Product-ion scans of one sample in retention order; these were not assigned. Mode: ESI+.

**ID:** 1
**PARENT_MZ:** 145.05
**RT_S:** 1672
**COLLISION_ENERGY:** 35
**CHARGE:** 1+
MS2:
144.63 : 100%
END

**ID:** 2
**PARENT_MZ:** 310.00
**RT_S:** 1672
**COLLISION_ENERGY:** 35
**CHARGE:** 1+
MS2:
150.95 : 5%
250.01 : 11%
263.84 : 23%
274.82 : 6%
279.82 : 8%
289.71 : 10%
291.90 : 100%
292.78 : 66%
END

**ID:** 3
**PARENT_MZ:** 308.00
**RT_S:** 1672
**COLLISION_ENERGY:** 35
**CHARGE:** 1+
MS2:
262.09 : 15%
279.85 : 7%
289.77 : 94%
290.81 : 100%
304.82 : 9%
END

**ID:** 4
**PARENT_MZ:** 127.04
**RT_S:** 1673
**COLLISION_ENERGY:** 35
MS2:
108.95 : 100%
END

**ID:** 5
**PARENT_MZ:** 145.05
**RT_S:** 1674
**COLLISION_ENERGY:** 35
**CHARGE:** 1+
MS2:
144.65 : 100%
END

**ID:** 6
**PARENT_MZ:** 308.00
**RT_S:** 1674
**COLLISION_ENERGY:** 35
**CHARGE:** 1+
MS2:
127.15 : 2%
170.79 : 3%
235.02 : 9%
247.98 : 7%
262.32 : 6%
279.79 : 32%
289.84 : 100%
291.98 : 4%
END

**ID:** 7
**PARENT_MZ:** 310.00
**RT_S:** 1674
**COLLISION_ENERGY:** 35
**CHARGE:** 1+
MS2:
253.81 : 25%
264.70 : 55%
267.14 : 30%
267.79 : 79%
274.78 : 100%
278.73 : 63%
281.89 : 46%
282.72 : 50%
295.92 : 78%
END

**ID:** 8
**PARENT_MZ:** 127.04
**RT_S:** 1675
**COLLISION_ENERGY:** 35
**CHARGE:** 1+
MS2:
126.49 : 100%
END

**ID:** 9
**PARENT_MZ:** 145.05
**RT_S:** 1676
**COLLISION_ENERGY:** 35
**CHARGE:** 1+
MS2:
144.69 : 100%
END

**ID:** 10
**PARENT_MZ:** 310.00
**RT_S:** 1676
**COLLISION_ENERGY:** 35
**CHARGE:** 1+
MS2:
199.91 : 5%
237.13 : 2%
251.93 : 14%
268.72 : 4%
273.97 : 14%
282.00 : 15%
282.72 : 9%
291.71 : 100%
292.82 : 39%
END

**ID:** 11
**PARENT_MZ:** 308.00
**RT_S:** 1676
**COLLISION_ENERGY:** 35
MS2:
180.10 : 5%
255.01 : 8%
263.96 : 7%
272.02 : 32%
272.90 : 13%
280.86 : 4%
289.79 : 100%
290.80 : 71%
END

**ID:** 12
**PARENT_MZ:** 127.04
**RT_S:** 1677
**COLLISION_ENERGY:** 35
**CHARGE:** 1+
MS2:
126.67 : 100%
END

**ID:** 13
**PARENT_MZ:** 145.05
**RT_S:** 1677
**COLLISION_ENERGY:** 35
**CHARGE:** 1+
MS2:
144.57 : 100%
END

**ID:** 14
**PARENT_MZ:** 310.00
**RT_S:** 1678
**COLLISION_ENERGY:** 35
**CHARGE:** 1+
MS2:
182.83 : 14%
268.74 : 7%
281.87 : 7%
282.70 : 10%
291.23 : 65%
291.91 : 86%
292.74 : 100%
300.23 : 22%
END

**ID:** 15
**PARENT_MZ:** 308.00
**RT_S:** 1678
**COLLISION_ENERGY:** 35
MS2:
123.99 : 3%
248.79 : 5%
249.89 : 4%
265.73 : 25%
270.96 : 2%
279.72 : 16%
289.68 : 100%
290.74 : 59%
END

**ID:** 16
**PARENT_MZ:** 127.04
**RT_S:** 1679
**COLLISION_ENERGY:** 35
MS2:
99.94 : 100%
END

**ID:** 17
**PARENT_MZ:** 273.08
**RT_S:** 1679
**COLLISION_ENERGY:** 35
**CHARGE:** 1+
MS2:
214.77 : 1%
255.97 : 1%
272.69 : 100%
END

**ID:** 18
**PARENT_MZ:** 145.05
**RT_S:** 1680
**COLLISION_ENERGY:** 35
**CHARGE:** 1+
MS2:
131.85 : 1%
144.68 : 100%
END

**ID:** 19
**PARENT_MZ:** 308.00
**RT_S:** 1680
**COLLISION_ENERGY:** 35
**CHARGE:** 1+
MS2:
169.01 : 23%
248.10 : 13%
261.79 : 56%
262.88 : 100%
273.12 : 37%
276.83 : 20%
279.81 : 36%
END

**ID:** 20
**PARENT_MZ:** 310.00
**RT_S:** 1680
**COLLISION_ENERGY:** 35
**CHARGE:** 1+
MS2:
96.96 : 4%
249.72 : 31%
251.77 : 3%
263.87 : 53%
268.71 : 24%
281.71 : 6%
282.95 : 6%
289.09 : 9%
291.29 : 77%
291.92 : 59%
292.81 : 100%
END

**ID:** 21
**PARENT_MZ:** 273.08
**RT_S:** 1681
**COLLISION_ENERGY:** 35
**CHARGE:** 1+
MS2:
231.25 : 4%
254.84 : 100%
END

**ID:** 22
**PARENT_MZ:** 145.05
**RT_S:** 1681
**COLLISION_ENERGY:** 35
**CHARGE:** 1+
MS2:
135.08 : 1%
144.69 : 100%
END

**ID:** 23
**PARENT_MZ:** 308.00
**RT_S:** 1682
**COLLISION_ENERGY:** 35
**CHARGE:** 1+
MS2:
112.92 : 13%
231.79 : 16%
234.88 : 38%
248.75 : 100%
254.81 : 33%
265.73 : 52%
272.83 : 25%
276.03 : 77%
305.79 : 25%
END

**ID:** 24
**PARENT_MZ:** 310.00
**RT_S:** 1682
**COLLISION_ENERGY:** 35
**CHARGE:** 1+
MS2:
252.14 : 19%
264.74 : 49%
267.23 : 49%
278.78 : 8%
292.85 : 100%
END

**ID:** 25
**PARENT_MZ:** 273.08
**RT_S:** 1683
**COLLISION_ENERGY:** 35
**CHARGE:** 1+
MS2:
156.87 : 1%
184.80 : 1%
227.26 : 1%
244.76 : 1%
255.87 : 1%
272.68 : 100%
END

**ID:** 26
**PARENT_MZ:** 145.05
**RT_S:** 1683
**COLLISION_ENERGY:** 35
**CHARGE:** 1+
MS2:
116.87 : 100%
END

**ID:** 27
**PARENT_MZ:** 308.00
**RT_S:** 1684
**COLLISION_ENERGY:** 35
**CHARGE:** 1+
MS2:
235.01 : 4%
248.85 : 14%
271.02 : 7%
272.82 : 8%
279.71 : 4%
281.92 : 9%
289.69 : 100%
END

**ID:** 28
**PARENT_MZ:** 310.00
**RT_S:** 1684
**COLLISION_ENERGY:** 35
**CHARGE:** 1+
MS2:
228.81 : 100%
245.80 : 43%
249.87 : 31%
252.22 : 55%
263.72 : 53%
267.91 : 98%
274.87 : 54%
289.87 : 66%
299.77 : 72%
END

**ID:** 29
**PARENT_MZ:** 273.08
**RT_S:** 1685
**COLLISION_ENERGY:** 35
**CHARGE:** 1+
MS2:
254.72 : 100%
256.08 : 37%
264.16 : 43%
END

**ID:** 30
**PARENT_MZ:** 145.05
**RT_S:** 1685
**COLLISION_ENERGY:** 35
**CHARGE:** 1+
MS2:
144.52 : 100%
END

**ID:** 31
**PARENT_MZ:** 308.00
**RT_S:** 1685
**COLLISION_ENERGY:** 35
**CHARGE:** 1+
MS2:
136.92 : 5%
197.81 : 11%
218.85 : 2%
235.18 : 15%
261.81 : 10%
266.71 : 36%
272.80 : 15%
279.84 : 16%
287.71 : 47%
289.16 : 29%
289.83 : 100%
290.76 : 73%
298.30 : 28%
END

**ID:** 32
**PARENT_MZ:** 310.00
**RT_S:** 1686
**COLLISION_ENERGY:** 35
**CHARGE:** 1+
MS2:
183.78 : 5%
213.79 : 10%
267.82 : 5%
291.71 : 100%
292.73 : 77%
END

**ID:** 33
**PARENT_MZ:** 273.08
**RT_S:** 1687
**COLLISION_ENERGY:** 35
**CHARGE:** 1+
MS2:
122.88 : 8%
254.72 : 100%
END

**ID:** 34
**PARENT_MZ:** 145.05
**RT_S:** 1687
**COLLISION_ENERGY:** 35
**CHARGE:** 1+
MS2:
143.06 : 100%
END

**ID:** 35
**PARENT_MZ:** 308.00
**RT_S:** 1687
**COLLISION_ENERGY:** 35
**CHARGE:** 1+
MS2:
239.83 : 4%
262.94 : 9%
266.82 : 12%
272.15 : 13%
272.84 : 15%
279.71 : 18%
288.69 : 5%
290.76 : 100%
END

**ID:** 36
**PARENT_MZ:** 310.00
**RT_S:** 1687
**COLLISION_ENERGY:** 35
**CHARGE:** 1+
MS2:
149.86 : 22%
251.75 : 20%
263.76 : 100%
266.97 : 47%
268.31 : 66%
288.72 : 53%
289.83 : 93%
END

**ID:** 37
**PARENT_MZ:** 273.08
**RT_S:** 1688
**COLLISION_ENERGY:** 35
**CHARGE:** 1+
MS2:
255.94 : 100%
END

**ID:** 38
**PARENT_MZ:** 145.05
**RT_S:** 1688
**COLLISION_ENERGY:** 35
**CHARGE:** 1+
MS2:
144.51 : 100%
END

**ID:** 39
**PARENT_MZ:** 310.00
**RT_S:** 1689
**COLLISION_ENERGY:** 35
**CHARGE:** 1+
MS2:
184.82 : 6%
206.92 : 3%
245.29 : 17%
264.76 : 7%
267.88 : 54%
274.82 : 15%
291.78 : 100%
292.94 : 28%
306.97 : 2%
END

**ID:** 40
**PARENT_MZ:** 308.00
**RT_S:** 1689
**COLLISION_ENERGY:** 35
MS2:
203.91 : 2%
247.93 : 14%
265.70 : 16%
272.08 : 4%
279.70 : 8%
280.89 : 4%
281.71 : 10%
289.10 : 25%
289.75 : 100%
290.73 : 74%
298.89 : 17%
END

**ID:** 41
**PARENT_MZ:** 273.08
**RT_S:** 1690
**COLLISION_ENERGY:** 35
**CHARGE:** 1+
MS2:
198.91 : 12%
212.94 : 8%
252.28 : 24%
254.73 : 100%
END

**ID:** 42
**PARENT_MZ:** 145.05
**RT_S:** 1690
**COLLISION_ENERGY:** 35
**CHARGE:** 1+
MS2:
96.97 : 100%
END

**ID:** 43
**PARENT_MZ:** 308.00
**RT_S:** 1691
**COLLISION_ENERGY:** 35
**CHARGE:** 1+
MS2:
234.00 : 24%
262.74 : 3%
272.77 : 37%
279.74 : 5%
284.88 : 17%
290.77 : 100%
END

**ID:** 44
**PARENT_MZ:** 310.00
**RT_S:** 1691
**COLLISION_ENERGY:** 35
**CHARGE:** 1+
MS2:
264.74 : 100%
292.95 : 59%
END

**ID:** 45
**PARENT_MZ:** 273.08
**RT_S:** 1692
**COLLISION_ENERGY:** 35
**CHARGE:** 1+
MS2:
212.77 : 52%
226.16 : 91%
255.79 : 100%
END

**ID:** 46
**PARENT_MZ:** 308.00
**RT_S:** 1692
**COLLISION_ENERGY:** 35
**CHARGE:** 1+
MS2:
244.84 : 4%
267.30 : 12%
271.04 : 16%
272.72 : 11%
280.71 : 16%
289.71 : 100%
290.77 : 70%
END

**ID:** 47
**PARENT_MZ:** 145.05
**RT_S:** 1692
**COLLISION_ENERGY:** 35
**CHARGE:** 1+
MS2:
144.52 : 100%
145.51 : 1%
END

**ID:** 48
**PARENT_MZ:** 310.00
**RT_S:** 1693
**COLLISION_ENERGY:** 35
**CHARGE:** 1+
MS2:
252.02 : 95%
263.74 : 100%
270.73 : 57%
289.71 : 77%
301.10 : 98%
END

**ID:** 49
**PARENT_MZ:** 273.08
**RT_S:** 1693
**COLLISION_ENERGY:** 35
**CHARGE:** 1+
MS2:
226.77 : 100%
END

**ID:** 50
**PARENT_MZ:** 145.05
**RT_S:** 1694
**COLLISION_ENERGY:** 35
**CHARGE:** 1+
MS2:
144.52 : 100%
END

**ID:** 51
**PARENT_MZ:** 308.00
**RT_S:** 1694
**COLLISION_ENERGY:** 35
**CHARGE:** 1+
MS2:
152.17 : 11%
234.94 : 23%
248.75 : 58%
271.81 : 29%
272.89 : 15%
286.77 : 22%
290.70 : 100%
END

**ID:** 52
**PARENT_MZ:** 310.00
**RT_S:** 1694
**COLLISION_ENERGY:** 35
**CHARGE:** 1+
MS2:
217.83 : 1%
252.00 : 1%
252.97 : 1%
255.97 : 1%
292.75 : 1%
294.86 : 1%
309.60 : 100%
END

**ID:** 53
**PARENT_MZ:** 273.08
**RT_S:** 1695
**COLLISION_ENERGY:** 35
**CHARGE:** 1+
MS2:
272.70 : 100%
END

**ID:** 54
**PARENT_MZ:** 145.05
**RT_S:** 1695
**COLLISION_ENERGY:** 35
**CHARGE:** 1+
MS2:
144.56 : 100%
END

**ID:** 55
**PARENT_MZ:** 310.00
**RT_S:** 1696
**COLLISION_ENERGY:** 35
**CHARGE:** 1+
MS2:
250.82 : 4%
291.75 : 100%
292.84 : 26%
END

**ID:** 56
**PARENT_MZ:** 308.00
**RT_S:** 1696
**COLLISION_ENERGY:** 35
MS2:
168.88 : 5%
179.87 : 5%
241.83 : 2%
262.84 : 4%
271.95 : 3%
272.78 : 19%
278.77 : 11%
289.71 : 100%
291.16 : 16%
END

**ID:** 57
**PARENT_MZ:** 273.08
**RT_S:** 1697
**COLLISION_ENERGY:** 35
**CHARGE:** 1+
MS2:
141.03 : 45%
227.80 : 45%
253.79 : 100%
END

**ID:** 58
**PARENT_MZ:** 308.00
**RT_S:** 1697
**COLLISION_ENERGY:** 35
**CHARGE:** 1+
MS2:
164.89 : 5%
234.74 : 6%
266.78 : 38%
279.95 : 22%
287.75 : 5%
290.70 : 100%
291.86 : 23%
293.71 : 47%
END

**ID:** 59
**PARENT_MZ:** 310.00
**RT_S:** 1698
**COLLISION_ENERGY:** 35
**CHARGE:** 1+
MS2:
264.89 : 7%
286.12 : 3%
289.35 : 22%
291.71 : 100%
292.73 : 90%
294.14 : 9%
END

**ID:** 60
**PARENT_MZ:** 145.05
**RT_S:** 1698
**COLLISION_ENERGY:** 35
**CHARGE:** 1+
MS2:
144.54 : 100%
END

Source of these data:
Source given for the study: Solanum lycopersicum
Instrument: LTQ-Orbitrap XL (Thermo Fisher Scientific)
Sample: dev stage: stage 4 fruit; tissue: fruit; cultivar: Micro-Tom; ecotype: Micro-Tom; organism: Solanum lycopersicum
Study: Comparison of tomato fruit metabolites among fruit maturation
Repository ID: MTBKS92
